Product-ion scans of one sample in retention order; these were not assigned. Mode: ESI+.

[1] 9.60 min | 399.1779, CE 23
116.107:13 127.112:6 134.118:13 202.090:6 228.961:5 228.973:5 380.353:10 381.355:10 399.178:999

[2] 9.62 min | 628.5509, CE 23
168.034:546 202.089:999 254.848:546 384.690:486

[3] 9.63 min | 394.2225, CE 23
50.077:435 93.047:472 101.853:475 143.871:565 202.090:999 228.970:559 375.435:489

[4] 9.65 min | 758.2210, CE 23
88.978:47 105.084:58 128.112:51 131.071:47 149.045:163 167.056:107 184.073:540 221.084:243 225.044:165 228.965:99 239.095:236 244.808:53 281.051:541 295.103:70 299.062:999 299.082:77 341.019:181 355.069:514 359.029:444 415.037:611 429.089:897 503.107:683 758.226:66

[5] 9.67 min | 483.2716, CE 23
73.035:513 93.105:556 96.092:515 133.086:876 171.932:546 399.177:879 467.357:999

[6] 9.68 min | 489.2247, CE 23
83.990:10 155.072:9 155.128:9 155.950:9 162.879:9 183.180:10 207.244:10 210.852:10 222.013:9 228.972:21 236.813:12 254.863:9 270.275:9 377.189:24 400.985:9 402.745:9 426.654:9 433.251:35 489.225:999

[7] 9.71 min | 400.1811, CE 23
94.075:14 116.061:13 116.107:32 118.017:18 134.117:18 200.146:16 228.962:18 233.006:13 317.847:15 400.181:999

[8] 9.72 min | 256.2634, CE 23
256.263:999

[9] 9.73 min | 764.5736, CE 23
85.101:45 92.044:25 102.128:999 141.880:20 184.074:79 202.089:43 247.301:22 488.086:22 491.374:34 503.988:22 551.331:38 604.473:28 607.391:95 663.453:217 699.702:29

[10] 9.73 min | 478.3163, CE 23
58.029:869 104.909:999 125.966:836 147.993:974 446.324:986

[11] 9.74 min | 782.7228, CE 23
94.061:75 102.128:999 111.125:80 146.982:86 184.073:541 202.089:137 228.970:188 464.919:98 499.778:85 599.500:116 600.504:91 649.157:87 723.491:227 746.383:77 749.350:85

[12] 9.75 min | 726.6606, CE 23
102.128:350 132.946:77 202.078:485 228.962:119 228.974:76 246.736:70 477.532:74 521.810:74 726.655:999

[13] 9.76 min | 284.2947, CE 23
202.078:6 284.295:999

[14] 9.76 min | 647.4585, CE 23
78.985:7 89.060:8 90.117:7 125.060:8 130.103:7 146.818:7 155.116:8 202.078:47 228.962:13 238.089:8 292.713:9 338.079:8 433.867:9 465.545:8 630.086:8 647.458:999

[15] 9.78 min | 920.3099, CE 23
95.997:71 102.128:166 117.006:72 129.967:76 149.045:198 167.056:89 202.078:388 221.085:994 225.043:349 228.968:111 239.095:651 281.052:178 295.103:999 299.063:305 313.114:142 355.071:116 369.122:775 422.155:76 434.432:76 506.800:72 514.952:69 596.641:69 615.496:67 624.156:70 828.030:69

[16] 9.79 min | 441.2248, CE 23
54.983:6 61.077:8 97.052:6 228.966:18 285.203:6 345.906:7 402.678:6 438.657:7 441.225:999

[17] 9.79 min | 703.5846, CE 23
184.073:20 228.962:6 703.583:999

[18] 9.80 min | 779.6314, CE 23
114.028:22 184.073:999 451.338:22 647.115:20 712.882:21 779.630:261

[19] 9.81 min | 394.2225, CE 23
60.957:581 82.869:631 128.971:610 228.960:999 228.973:694

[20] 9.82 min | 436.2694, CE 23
105.077:447 105.964:368 113.054:501 202.089:850 228.966:999 243.982:452 267.960:480 347.678:501

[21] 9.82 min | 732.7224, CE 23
95.086:22 97.101:23 184.073:335 280.264:31 290.285:69 291.268:145 308.295:999 309.299:38 326.305:308 336.327:31 424.450:88 448.451:24 466.462:59 591.535:24 696.701:40 714.711:408 715.717:30 725.369:21 732.731:246

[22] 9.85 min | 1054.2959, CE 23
144.088:51 149.045:112 173.830:42 202.089:64 221.084:321 225.043:180 228.965:72 239.095:299 252.105:40 277.039:37 281.051:200 295.103:105 299.061:348 341.019:102 355.070:999 359.028:192 415.036:238 429.088:413 483.438:46 497.341:45 503.108:171 600.415:39 1027.203:35

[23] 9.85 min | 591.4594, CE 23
76.010:5 591.459:999

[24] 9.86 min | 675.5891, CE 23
133.086:9 189.886:8 196.819:7 342.090:8 675.586:999

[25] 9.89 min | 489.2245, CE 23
55.009:9 85.867:11 90.088:9 174.931:10 228.963:25 323.764:10 324.107:8 377.189:22 412.479:9 433.251:33 483.212:12 489.226:999

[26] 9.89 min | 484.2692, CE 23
92.875:41 100.980:43 133.086:84 202.089:92 228.967:73 373.902:43 399.178:125 467.359:78 484.275:999

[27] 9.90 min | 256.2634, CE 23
256.263:999

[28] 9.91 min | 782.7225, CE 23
102.128:999 155.973:53 184.074:332 202.089:81 228.969:99 459.092:51 535.433:52 599.499:99 705.122:51 723.490:77 736.109:56

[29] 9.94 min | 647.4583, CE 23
441.291:10 647.458:999

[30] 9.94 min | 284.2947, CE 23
284.295:999

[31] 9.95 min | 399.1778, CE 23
57.070:7 116.107:11 134.118:13 380.351:6 381.355:10 399.177:999

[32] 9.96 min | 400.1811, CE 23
57.987:13 62.065:13 74.013:15 116.107:19 130.857:13 228.968:29 295.010:13 354.374:15 400.181:999

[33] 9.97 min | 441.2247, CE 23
60.906:5 70.999:5 221.197:5 228.967:16 289.890:6 441.224:999

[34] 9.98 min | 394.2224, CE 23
158.856:619 228.970:999 337.851:523 349.696:541

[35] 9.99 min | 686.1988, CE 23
139.133:74 202.089:135 221.084:106 225.043:100 228.967:104 239.095:102 251.069:62 341.017:126 342.014:82 343.015:97 355.070:274 356.070:175 357.067:325 359.029:157 360.029:143 361.027:191 429.089:617 430.089:327 431.086:999 587.502:91 643.588:179 686.201:175

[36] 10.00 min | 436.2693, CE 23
69.921:672 122.094:666 228.960:999 228.972:967 347.065:657

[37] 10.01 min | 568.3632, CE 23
127.954:146 129.070:148 134.864:143 200.069:165 202.078:999 228.971:196 483.272:316

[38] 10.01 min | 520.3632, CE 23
60.935:180 73.967:171 95.024:161 97.905:207 98.928:182 173.101:189 184.824:183 202.078:999 227.238:218 447.948:179 485.091:173

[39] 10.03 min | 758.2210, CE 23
149.045:83 167.056:43 170.188:41 184.073:358 202.078:274 203.005:41 221.085:153 225.044:114 228.969:71 239.096:171 258.069:39 281.051:496 295.104:84 299.062:999 341.016:230 355.070:466 359.028:388 400.472:46 415.037:422 429.089:587 475.001:53 503.107:616 536.086:45 692.886:43 726.069:40 756.084:45 758.226:58

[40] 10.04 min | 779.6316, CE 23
114.111:23 121.012:30 151.134:26 184.073:999 185.077:32 196.072:25 202.078:129 203.082:22 380.731:24 429.141:25 491.196:23 779.630:240

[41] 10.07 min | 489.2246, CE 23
104.991:10 115.064:10 130.885:9 131.994:10 228.969:16 321.351:10 357.063:12 377.187:20 418.998:10 433.251:36 489.225:999

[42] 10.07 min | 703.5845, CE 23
86.029:11 184.073:75 228.967:14 528.647:12 703.584:999

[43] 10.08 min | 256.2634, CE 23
256.263:999

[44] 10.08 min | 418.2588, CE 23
53.075:999 228.962:938 277.822:860

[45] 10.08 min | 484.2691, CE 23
77.918:58 85.101:50 89.060:107 102.907:53 133.086:78 228.960:60 399.178:100 423.467:50 467.358:95 484.275:999

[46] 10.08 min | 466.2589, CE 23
70.987:999 117.849:981 168.180:990

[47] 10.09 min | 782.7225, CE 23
102.128:999 158.111:58 163.180:63 184.074:340 202.089:130 228.970:105 486.580:69 570.096:63 579.552:69 599.500:111 723.493:149

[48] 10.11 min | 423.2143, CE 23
58.785:10 74.443:12 89.060:15 105.850:11 423.214:999

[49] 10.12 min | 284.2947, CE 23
284.295:999

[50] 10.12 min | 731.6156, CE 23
184.073:8 228.971:6 731.615:999

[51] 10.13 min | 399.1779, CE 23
81.070:5 116.107:11 134.118:17 202.066:7 228.961:7 380.352:7 381.356:7 399.178:999

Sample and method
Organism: Homo sapiens
Acquired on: Thermo Orbitrap Exploris 240
Sample: material: cultured fibroblast cells; time: 24 hours post infection; treatment: HCMV infection (TB40/E-GFP); strain: HFF-hTERT fibroblasts; chromatography: Reversed phase; Phenomenex Kinetex C18 (100 x 2.1mm,2.6um)
Dataset: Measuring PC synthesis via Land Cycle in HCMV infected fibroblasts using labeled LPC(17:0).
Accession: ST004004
